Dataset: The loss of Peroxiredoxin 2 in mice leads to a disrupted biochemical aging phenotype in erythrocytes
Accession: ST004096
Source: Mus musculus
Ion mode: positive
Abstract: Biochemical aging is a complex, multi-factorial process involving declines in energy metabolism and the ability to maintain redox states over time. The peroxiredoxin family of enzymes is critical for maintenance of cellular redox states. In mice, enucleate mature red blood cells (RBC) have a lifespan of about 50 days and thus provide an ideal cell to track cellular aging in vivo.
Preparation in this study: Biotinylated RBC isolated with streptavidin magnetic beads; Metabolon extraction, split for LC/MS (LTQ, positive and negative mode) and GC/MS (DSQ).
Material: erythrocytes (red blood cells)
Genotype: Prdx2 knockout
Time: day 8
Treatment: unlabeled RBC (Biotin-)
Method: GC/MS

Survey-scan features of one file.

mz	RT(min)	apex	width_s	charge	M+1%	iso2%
338.5	14.73	1.3e5	2	-	-	-
272.2	14.73	1.3e5	2	-	-	-
271.3	14.73	1.3e5	2	-	-	-
430.3	14.73	1.3e5	2	-	-	-
60.1	14.73	1.3e5	2	-	-	-
415.0	14.73	1.2e5	3	-	-	-
322.2	14.73	1.1e5	2	-	-	-
269.0	14.73	1.1e5	2	-	-	-
361.4	14.73	9.9e4	2	-	-	-
269.5	14.73	9.5e4	1	1	18	-
416.6	14.73	9.3e4	1	1	44	-
298.1	14.73	9.1e4	2	-	-	-
263.3	14.73	8.9e4	2	-	-	-
310.1	14.73	8.7e4	2	-	-	-
362.5	14.73	8.1e4	2	-	-	-
401.1	14.73	7.5e4	2	-	-	-
399.1	14.73	6.8e4	3	-	-	-
317.4	14.73	6.8e4	2	-	-	-
304.4	14.73	6.8e4	2	-	-	-
63.9	14.73	6.4e4	1	-	-	-
318.4	14.73	6.4e4	2	-	-	-
311.2	14.73	2.9e5	1	-	-	-
65.0	14.73	2.7e5	1	-	-	-
287.3	14.73	1.4e5	2	-	-	-
285.2	14.73	1.3e5	2	-	-	-
88.0	14.73	1.3e5	2	-	-	-
251.3	14.73	1.1e5	2	-	-	-
286.1	14.73	1.0e5	2	-	-	-
387.4	14.73	7.4e4	1	-	-	-
440.6	14.73	7.1e4	1	-	-	-
212.6	14.73	2.4e5	2	-	-	-
295.2	14.75	6.5e4	5	-	-	-
121.3	14.75	8.2e4	5	-	-	-
248.7	14.75	7.4e4	2	-	-	-
130.5	14.76	8.3e4	3	-	-	-
122.9	14.76	7.7e4	2	-	-	-
280.3	14.77	1.7e5	4	-	-	-
195.2	14.77	7.8e4	2	-	-	-
340.6	14.77	2.5e5	2	-	-	-
190.3	14.77	8.0e4	3	-	-	-
144.7	14.78	8.0e4	3	-	-	-
202.8	14.78	7.4e4	2	-	-	-
115.2	14.78	7.0e4	2	-	-	-
128.6	14.78	1.4e5	3	-	-	-
354.9	14.78	1.3e5	2	-	-	-
194.1	14.78	9.3e4	2	-	-	-
116.7	14.78	7.7e4	2	-	-	-
327.8	14.78	8.1e4	2	-	-	-
247.5	14.78	6.5e4	2	-	-	-
266.7	14.79	7.8e4	1	-	-	-
399.1	14.79	6.9e4	2	-	-	-
96.4	14.79	1.6e5	2	-	-	-
132.5	14.79	1.0e5	3	-	-	-
149.2	14.80	1.1e5	3	-	-	-
328.2	14.80	1.0e5	2	-	-	-
284.1	14.80	7.5e4	2	-	-	-
401.1	14.80	7.4e4	4	-	-	-
118.2	14.80	7.7e4	2	-	-	-
194.1	14.81	8.5e4	2	-	-	-
269.2	14.81	6.7e4	2	-	-	-
280.2	14.81	1.0e5	1	-	-	-
339.4	14.81	6.9e4	2	-	-	-
285.1	14.81	6.3e4	2	-	-	-
146.5	14.82	1.3e5	3	-	-	-
329.7	14.82	7.8e4	2	-	-	-
205.5	14.82	1.9e5	4	-	-	-
179.2	14.82	7.0e4	6	-	-	-
223.1	14.82	6.6e4	2	-	-	-
357.2	14.83	8.3e4	1	-	-	-
56.2	14.83	6.7e4	1	-	-	-
120.0	14.83	8.7e4	2	-	-	-
356.2	14.83	9.6e4	2	-	-	-
162.7	14.83	6.9e4	5	-	-	-
415.4	14.83	6.8e4	3	-	-	-
295.4	14.84	6.7e4	1	-	-	-
329.2	14.85	8.9e4	2	-	-	-
278.4	14.85	8.8e4	3	-	-	-
340.2	14.85	8.7e4	4	-	-	-
340.6	14.85	2.2e5	2	-	-	-
93.0	14.85	6.9e4	6	-	-	-
429.7	14.85	6.5e4	1	-	-	-
279.3	14.86	7.4e4	2	-	-	-
103.0	14.86	7.2e4	4	-	-	-
145.9	14.87	6.4e4	3	-	-	-
327.3	14.87	1.2e5	3	-	-	-
401.3	14.87	6.4e4	3	-	-	-
210.1	14.88	7.9e4	2	-	-	-
264.7	14.88	7.2e4	2	-	-	-
339.1	14.88	6.9e4	1	-	-	-
115.0	14.88	6.3e4	2	-	-	-
269.0	14.88	7.7e4	1	-	-	-
205.8	14.89	1.7e5	2	-	-	-
324.4	14.89	7.5e4	1	-	-	-
401.1	14.90	8.5e4	4	-	-	-
222.2	14.90	6.4e4	5	-	-	-
194.1	14.90	7.8e4	5	-	-	-
130.8	14.90	6.8e4	2	-	-	-
340.4	14.90	1.3e5	1	-	-	-
72.0	14.90	1.1e5	2	-	-	-
146.5	14.91	1.8e5	3	-	-	-
205.0	14.91	1.7e5	3	-	-	-
132.4	14.92	9.6e4	4	-	-	-
211.2	14.92	8.2e4	1	-	-	-
209.9	14.92	8.0e4	4	-	-	-
329.2	14.92	7.7e4	2	-	-	-
357.1	14.92	6.3e4	1	1	28	-
162.2	14.92	6.3e4	1	-	-	-
323.4	14.93	7.1e4	1	-	-	-
146.0	14.93	1.1e5	3	-	-	-
190.1	14.93	1.0e5	2	-	-	-
429.5	14.94	1.1e5	3	-	-	-
265.1	14.94	1.5e5	6	-	-	-
354.9	14.94	1.2e5	3	-	-	-
205.4	14.94	1.1e5	3	-	-	-
249.0	14.95	1.6e5	3	-	-	-
210.2	14.96	8.1e4	4	-	-	-
223.1	14.97	6.4e4	1	-	-	-
428.8	14.97	1.1e5	2	-	-	-
415.1	14.98	1.2e5	4	-	-	-
177.2	14.98	1.3e5	3	-	-	-
279.7	14.98	7.2e4	3	-	-	-
295.5	14.98	7.2e4	2	-	-	-
81.1	14.98	6.3e4	2	-	-	-
253.1	14.98	9.0e4	2	-	-	-
295.0	14.99	8.5e4	2	-	-	-
197.2	14.99	7.3e4	2	-	-	-
203.1	14.99	7.3e4	2	-	-	-
194.2	14.99	7.0e4	2	-	-	-
67.0	14.99	6.3e4	1	-	-	-
249.2	15.00	1.2e5	1	-	-	-
72.0	15.00	1.2e5	3	-	-	-
129.2	15.00	1.0e5	3	-	-	-
121.1	15.00	7.7e4	2	-	-	-
163.0	15.00	7.6e4	3	-	-	-
328.0	15.00	8.7e4	2	-	-	-
128.9	15.00	7.6e4	2	-	-	-
118.5	15.00	6.7e4	2	-	-	-
116.4	15.00	6.4e4	3	-	-	-
356.1	15.00	9.3e4	2	-	-	-
222.1	15.00	9.0e4	1	-	-	-
266.1	15.00	7.9e4	3	-	-	-
93.1	15.00	6.3e4	3	-	-	-
264.7	15.02	8.4e4	2	-	-	-
219.2	15.02	7.2e4	2	-	-	-
146.4	15.02	1.4e5	2	-	-	-
117.0	15.02	1.1e5	2	-	-	-
135.3	15.02	7.5e4	3	-	-	-
148.0	15.03	1.1e5	2	-	-	-
431.2	15.03	7.3e4	4	-	-	-
399.2	15.03	6.5e4	2	-	-	-
72.3	15.03	1.8e5	2	-	-	-
114.9	15.03	7.6e4	3	-	-	-
266.1	15.04	8.4e4	5	-	-	-
204.1	15.04	7.5e4	2	-	-	-
190.2	15.04	9.1e4	1	-	-	-
503.2	15.05	7.6e4	2	1	16	-
189.0	15.05	6.9e4	5	-	-	-
415.4	15.05	6.8e4	2	-	-	-
95.2	15.05	9.3e4	3	-	-	-
267.1	15.05	2.0e5	7	-	-	-
355.1	15.05	1.7e5	4	-	-	-
251.1	15.06	8.4e4	5	-	-	-
269.2	15.06	6.3e4	1	-	-	-
119.1	15.07	9.9e4	3	-	-	-
284.1	15.07	8.1e4	4	-	-	-
285.1	15.07	7.2e4	1	-	-	-
206.0	15.07	2.8e5	2	-	-	-
326.1	15.07	1.0e5	5	-	-	-
268.1	15.07	8.1e4	1	-	-	-
71.3	15.07	6.3e4	3	-	-	-
357.1	15.08	6.7e4	2	-	-	-
97.0	15.09	1.0e5	2	-	-	-
104.9	15.09	7.8e4	2	-	-	-
323.1	15.09	6.9e4	3	-	-	-
197.1	15.10	8.9e4	1	-	-	-
279.3	15.10	8.2e4	2	-	-	-
148.9	15.10	8.3e4	2	-	-	-
161.0	15.10	6.5e4	1	-	-	-
59.0	15.11	8.8e4	3	-	-	-
401.0	15.11	8.5e4	3	-	-	-
78.0	15.11	6.4e4	4	-	-	-
132.4	15.11	1.3e5	1	-	-	-
149.2	15.11	1.0e5	2	-	-	-
179.2	15.11	7.3e4	3	-	-	-
299.1	15.11	6.3e4	3	-	-	-
163.1	15.12	1.0e5	2	-	-	-
95.1	15.12	8.7e4	1	-	-	-
145.2	15.13	7.4e4	2	-	-	-
204.5	15.13	1.5e5	2	-	-	-
340.3	15.13	1.2e5	3	-	-	-
117.1	15.14	9.1e4	4	-	-	-
69.0	15.14	6.7e4	1	-	-	-
280.6	15.14	1.6e5	2	-	-	-
249.1	15.15	1.1e5	1	-	-	-
265.1	15.15	1.6e5	1	-	-	-
135.1	15.15	1.3e5	8	-	-	-
55.1	15.16	8.2e4	2	-	-	-
71.9	15.16	8.6e4	3	-	-	-
195.2	15.16	7.5e4	3	-	-	-
189.1	15.16	7.2e4	2	-	-	-
328.0	15.16	7.0e4	6	-	-	-
118.5	15.17	7.7e4	4	-	-	-
197.1	15.17	6.6e4	1	-	-	-
72.2	15.17	2.2e5	2	-	-	-
268.1	15.17	9.2e4	2	-	-	-
131.5	15.17	8.0e4	4	-	-	-
92.9	15.17	7.0e4	2	1	14	-
203.3	15.17	6.9e4	2	-	-	-
190.3	15.18	1.3e5	2	-	-	-
128.9	15.18	6.4e4	2	-	-	-
177.3	15.19	1.2e5	2	-	-	-
145.5	15.19	9.6e4	2	-	-	-
223.2	15.19	7.5e4	2	-	-	-
269.1	15.19	7.5e4	4	-	-	-
97.1	15.19	1.1e5	3	-	-	-
340.4	15.20	1.1e5	3	-	-	-
251.1	15.20	8.1e4	2	-	-	-
342.1	15.21	1.9e5	4	-	-	-
177.0	15.21	1.5e5	1	-	-	-
265.0	15.21	1.3e5	2	1	27	-
329.1	15.21	6.9e4	1	-	-	-
219.2	15.21	6.5e4	5	-	-	-
204.8	15.22	1.3e5	2	-	-	-
146.4	15.22	1.6e5	2	-	-	-
268.3	15.22	8.2e4	7	-	-	-
266.3	15.22	7.7e4	5	-	-	-
415.2	15.22	1.1e5	5	-	-	-
77.1	15.22	1.0e5	5	-	-	-
254.1	15.22	6.9e4	1	-	-	-
96.7	15.23	9.5e4	3	-	-	-
148.1	15.23	1.5e5	3	-	-	-
132.2	15.23	9.3e4	3	-	-	-
131.1	15.23	8.8e4	5	-	-	-
268.0	15.23	7.6e4	2	-	-	-
163.1	15.24	9.1e4	3	-	-	-
129.1	15.24	8.0e4	1	-	-	-
197.2	15.24	7.3e4	2	-	-	-
279.1	15.24	7.1e4	7	-	-	-
78.0	15.24	6.5e4	2	-	-	-
175.0	15.24	6.3e4	1	-	-	-
265.1	15.25	1.5e5	5	-	-	-
205.3	15.25	1.4e5	4	-	-	-
250.9	15.25	6.7e4	4	-	-	-
189.5	15.25	6.3e4	1	-	-	-
69.2	15.25	6.7e4	3	-	-	-
280.3	15.26	1.6e5	2	-	-	-
179.1	15.26	7.5e4	3	-	-	-
269.2	15.26	7.3e4	2	-	-	-
128.8	15.26	7.0e4	1	-	-	-
118.5	15.26	6.9e4	6	-	-	-
248.6	15.26	6.9e4	1	-	-	-
222.3	15.26	7.9e4	4	-	-	-
264.7	15.27	7.3e4	2	-	-	-
204.2	15.27	9.8e4	2	-	-	-
117.1	15.27	8.7e4	6	-	-	-
194.1	15.27	6.6e4	6	-	-	-
416.0	15.27	9.0e4	2	-	-	-
189.0	15.27	6.5e4	2	-	-	-
221.5	15.28	1.0e5	2	-	-	-
72.2	15.28	2.6e5	2	-	-	-
249.1	15.28	1.1e5	4	-	-	-
279.7	15.29	1.1e5	1	-	-	-
356.2	15.29	1.1e5	4	-	-	-
340.2	15.29	1.0e5	4	-	-	-
327.3	15.29	8.8e4	2	-	-	-
267.1	15.30	2.5e5	7	-	-	-
415.1	15.30	9.6e4	3	-	-	-
299.4	15.30	8.6e4	2	-	-	-
197.2	15.30	7.9e4	1	-	-	-
253.1	15.30	6.3e4	4	-	-	-
96.4	15.30	1.3e5	2	-	-	-
146.1	15.31	8.6e4	4	-	-	-
430.2	15.31	8.3e4	4	-	-	-
204.1	15.31	8.1e4	2	-	-	-
190.3	15.31	8.0e4	9	-	-	-
95.5	15.32	1.3e5	2	-	-	-
134.9	15.32	8.6e4	1	-	-	-
266.0	15.32	7.8e4	3	-	-	-
431.1	15.32	8.0e4	5	-	-	-
219.0	15.32	6.3e4	4	-	-	-
55.2	15.33	8.8e4	1	-	-	-
269.1	15.33	6.6e4	3	-	-	-
145.0	15.34	8.5e4	2	-	-	-
323.0	15.34	6.6e4	1	-	-	-
119.1	15.35	1.1e5	3	-	-	-
190.7	15.35	2.5e5	1	-	-	-
204.5	15.35	1.0e5	3	-	-	-
211.1	15.35	7.3e4	1	-	-	-
328.2	15.35	6.9e4	2	-	-	-
177.0	15.36	1.2e5	4	-	-	-
115.2	15.36	7.3e4	3	-	-	-
329.2	15.36	7.0e4	1	-	-	-
103.0	15.36	6.5e4	9	-	-	-
429.1	15.36	2.0e5	4	-	-	-
399.2	15.36	6.6e4	3	-	-	-
269.1	15.37	7.9e4	1	-	-	-
206.3	15.37	2.6e5	2	-	-	-
131.1	15.37	7.2e4	9	-	-	-
77.1	15.37	9.2e4	2	-	-	-
299.3	15.37	7.4e4	1	1	30	-
160.9	15.37	6.3e4	2	-	-	-
324.7	15.38	9.7e4	3	-	-	-
163.1	15.38	8.5e4	2	-	-	-
178.9	15.38	7.5e4	3	-	-	-
221.2	15.38	1.9e5	7	-	-	-
223.3	15.38	6.5e4	2	1	26	-
192.1	15.39	1.4e5	7	-	-	-
205.7	15.39	1.5e5	3	-	-	-
239.1	15.39	7.5e4	2	-	-	-
357.2	15.39	6.9e4	2	-	-	-
414.3	15.39	6.9e4	2	-	-	-
219.2	15.39	6.7e4	1	-	-	-
149.1	15.39	1.1e5	3	-	-	-
204.7	15.39	9.1e4	4	-	-	-
295.1	15.39	8.9e4	1	1	28	-
71.9	15.40	1.1e5	6	-	-	-
203.2	15.40	6.4e4	5	-	-	-
77.1	15.41	7.6e4	3	-	-	-
190.2	15.41	7.6e4	3	-	-	-
280.2	15.41	1.1e5	3	-	-	-
189.2	15.41	7.5e4	2	-	-	-
118.7	15.41	6.6e4	3	-	-	-
81.1	15.41	6.5e4	2	-	-	-
72.3	15.41	2.2e5	5	-	-	-
205.2	15.41	1.9e5	2	-	-	-
222.2	15.41	7.2e4	4	-	-	-
278.9	15.41	6.6e4	5	-	-	-
339.6	15.42	7.7e4	1	-	-	-
190.7	15.42	2.2e5	3	-	-	-
325.0	15.42	2.0e5	9	-	-	-
340.4	15.42	1.3e5	3	-	-	-
343.1	15.43	1.7e5	3	-	-	-
268.1	15.43	8.8e4	3	-	-	-
313.3	15.43	7.1e4	1	-	-	-
115.1	15.43	6.6e4	2	-	-	-
132.2	15.43	1.0e5	4	-	-	-
218.9	15.43	7.0e4	1	-	-	-
78.1	15.43	7.0e4	3	-	-	-
428.6	15.44	8.2e4	2	-	-	-
269.0	15.44	8.4e4	1	-	-	-
265.1	15.45	1.5e5	10	-	-	-
117.2	15.45	9.9e4	1	-	-	-
145.2	15.45	6.8e4	2	-	-	-
328.0	15.45	6.5e4	7	-	-	-
134.1	15.45	6.5e4	3	-	-	-
177.1	15.45	1.1e5	5	-	-	-
252.1	15.46	6.8e4	2	-	-	-
95.4	15.46	6.8e4	1	-	-	-
162.8	15.47	6.3e4	2	-	-	-
189.2	15.47	8.3e4	1	-	-	-
89.2	15.47	7.3e4	1	-	-	-
269.1	15.47	6.5e4	4	-	-	-
280.2	15.48	1.5e5	4	-	-	-
179.1	15.48	6.5e4	2	-	-	-
131.5	15.48	8.0e4	2	-	-	-
77.1	15.48	6.7e4	4	-	-	-
340.5	15.49	1.4e5	2	-	-	-
204.1	15.49	6.3e4	2	-	-	-
146.3	15.49	1.2e5	4	-	-	-
71.1	15.49	7.1e4	2	-	-	-
96.8	15.50	1.1e5	4	-	-	-
89.0	15.50	6.7e4	1	-	-	-
205.9	15.50	2.2e5	3	-	-	-
72.4	15.51	2.2e5	2	-	-	-
149.2	15.51	9.0e4	3	1	20	29
131.1	15.51	7.8e4	3	-	-	-
95.2	15.51	7.2e4	1	-	-	-
223.0	15.51	6.6e4	1	-	-	-
324.7	15.52	1.1e5	2	-	-	-
148.1	15.52	1.3e5	2	-	-	-
210.1	15.52	9.1e4	2	-	-	-
161.1	15.52	6.8e4	1	-	-	-
328.0	15.53	7.8e4	3	-	-	-
268.1	15.53	1.2e5	2	-	-	-
356.1	15.54	1.0e5	2	-	-	-
326.0	15.54	1.1e5	2	-	-	-
204.6	15.54	1.0e5	4	-	-	-
194.2	15.54	7.4e4	2	-	-	-
269.1	15.54	6.4e4	4	-	-	-
176.8	15.55	8.0e4	1	-	-	-
399.3	15.55	7.0e4	2	-	-	-
280.0	15.55	9.2e4	2	-	-	-
299.2	15.55	7.3e4	2	-	-	-
77.0	15.56	8.3e4	3	-	-	-
163.0	15.56	7.4e4	3	-	-	-
401.1	15.56	6.7e4	4	-	-	-
203.2	15.56	6.7e4	3	-	-	-
81.8	15.56	6.4e4	1	-	-	-
355.0	15.56	1.7e5	4	-	-	-
253.1	15.57	7.2e4	4	-	-	-
144.8	15.57	7.1e4	1	-	-	-
145.5	15.57	8.9e4	1	-	-	-
196.9	15.57	6.8e4	1	-	-	-
340.6	15.58	2.3e5	2	-	-	-
205.1	15.58	1.6e5	9	-	-	-
132.6	15.58	1.4e5	1	-	-	-
97.3	15.58	7.7e4	1	-	-	-
280.5	15.58	2.5e5	3	-	-	-
117.3	15.58	7.5e4	2	-	-	-
219.2	15.58	7.4e4	1	-	-	-
